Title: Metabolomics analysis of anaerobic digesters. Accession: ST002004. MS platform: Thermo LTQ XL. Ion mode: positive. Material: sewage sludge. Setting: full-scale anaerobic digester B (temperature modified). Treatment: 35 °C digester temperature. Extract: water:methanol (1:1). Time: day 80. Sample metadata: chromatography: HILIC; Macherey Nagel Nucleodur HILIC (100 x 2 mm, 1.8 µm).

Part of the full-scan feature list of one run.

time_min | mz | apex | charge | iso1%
18.51 | 165.109 | 1.8e5 | - | -
18.51 | 104.992 | 2.1e4 | - | -
18.51 | 193.143 | 1.1e4 | - | -
18.51 | 546.398 | 9.9e3 | - | -
18.51 | 65.019 | 7.5e3 | - | -
18.52 | 406.202 | 9.1e3 | - | -
18.52 | 163.132 | 8.8e3 | - | -
18.52 | 256.949 | 8.3e3 | - | -
18.52 | 307.488 | 8.0e3 | - | -
18.52 | 273.166 | 7.8e3 | - | -
18.54 | 139.990 | 9.4e3 | - | -
18.54 | 166.116 | 8.5e3 | - | -
18.55 | 325.072 | 1.3e4 | - | -
18.55 | 225.002 | 8.7e3 | - | -
18.55 | 358.367 | 8.3e3 | - | -
18.57 | 140.001 | 3.3e5 | 1 | 4
18.58 | 96.921 | 1.4e4 | - | -
18.58 | 124.086 | 1.4e4 | - | -
18.58 | 153.089 | 9.0e3 | - | -
18.60 | 480.279 | 1.5e4 | - | -
18.60 | 268.103 | 1.2e4 | - | -
18.60 | 155.154 | 1.2e4 | - | -
18.60 | 107.055 | 8.2e3 | - | -
18.61 | 287.116 | 9.0e4 | - | -
18.61 | 200.025 | 2.7e4 | - | -
18.61 | 117.113 | 1.6e4 | - | -
18.61 | 82.970 | 1.3e4 | - | -
18.61 | 83.060 | 1.1e4 | - | -
18.61 | 204.141 | 1.1e4 | - | -
18.63 | 268.098 | 1.9e4 | - | -
18.63 | 286.108 | 1.4e4 | - | -
18.63 | 109.075 | 1.4e4 | - | -
18.64 | 165.109 | 1.9e5 | - | -
18.64 | 181.978 | 9.9e3 | - | -
18.64 | 391.224 | 8.2e3 | - | -
18.67 | 164.106 | 4.5e4 | - | -
18.67 | 326.066 | 1.1e4 | - | -
18.69 | 60.057 | 9.3e3 | - | -
18.69 | 146.099 | 8.8e3 | - | -
18.69 | 200.041 | 7.6e3 | - | -
18.70 | 546.398 | 1.3e4 | - | -
18.70 | 372.346 | 8.1e3 | - | -
18.72 | 158.996 | 9.2e4 | - | -
18.72 | 279.159 | 1.1e4 | - | -
18.73 | 255.989 | 1.0e4 | - | -
18.75 | 256.938 | 1.4e4 | - | -
18.75 | 96.921 | 1.2e4 | - | -
18.75 | 193.142 | 1.1e4 | - | -
18.75 | 256.952 | 8.3e3 | - | -
18.75 | 198.950 | 8.1e3 | - | -
18.76 | 130.158 | 1.4e5 | 1 | 8
18.76 | 274.273 | 1.6e4 | - | -
18.76 | 243.287 | 1.2e4 | - | -
18.76 | 139.990 | 1.0e4 | - | -
18.78 | 158.996 | 9.5e4 | - | -
18.78 | 287.116 | 8.2e4 | - | -
18.78 | 166.113 | 1.4e4 | - | -
18.78 | 207.158 | 1.3e4 | - | -
18.78 | 117.113 | 9.5e3 | - | -
18.81 | 74.096 | 1.2e5 | - | -
18.81 | 114.091 | 1.6e4 | - | -
18.81 | 98.975 | 1.4e4 | - | -
18.82 | 60.045 | 1.2e4 | - | -
18.84 | 204.015 | 1.7e4 | - | -
18.84 | 164.079 | 1.1e4 | - | -
18.84 | 358.367 | 7.9e3 | - | -
18.87 | 164.106 | 6.7e4 | - | -
18.87 | 164.115 | 4.3e4 | - | -
18.87 | 286.108 | 1.3e4 | - | -
18.87 | 391.284 | 1.1e4 | - | -
18.88 | 163.968 | 4.3e4 | - | -
18.88 | 178.125 | 2.6e4 | - | -
18.88 | 286.118 | 2.4e4 | - | -
18.88 | 105.042 | 1.7e4 | - | -
18.88 | 124.086 | 1.2e4 | - | -
18.88 | 165.106 | 1.2e4 | - | -
18.88 | 414.953 | 9.7e3 | - | -
18.90 | 220.020 | 9.0e3 | - | -
18.91 | 118.086 | 3.6e4 | - | -
18.91 | 146.094 | 9.8e3 | - | -
18.93 | 287.116 | 9.3e4 | - | -
18.93 | 112.895 | 2.6e4 | - | -
18.94 | 158.996 | 1.1e5 | - | -
18.94 | 112.895 | 2.4e4 | - | -
18.94 | 268.097 | 1.9e4 | - | -
18.94 | 139.987 | 7.8e3 | - | -
18.96 | 223.005 | 1.4e4 | - | -
18.96 | 398.002 | 9.8e3 | - | -
18.97 | 140.001 | 2.8e5 | - | -
18.97 | 268.102 | 1.2e4 | - | -
18.99 | 59.059 | 3.2e4 | - | -
18.99 | 60.057 | 9.6e3 | - | -
19.00 | 180.950 | 8.2e3 | - | -
19.02 | 286.120 | 2.1e4 | - | -
19.02 | 325.073 | 1.6e4 | - | -
19.02 | 79.991 | 7.8e3 | - | -
19.03 | 165.109 | 2.2e5 | - | -
19.03 | 124.094 | 2.5e4 | - | -
19.03 | 164.140 | 1.3e4 | - | -
19.03 | 164.079 | 1.2e4 | - | -
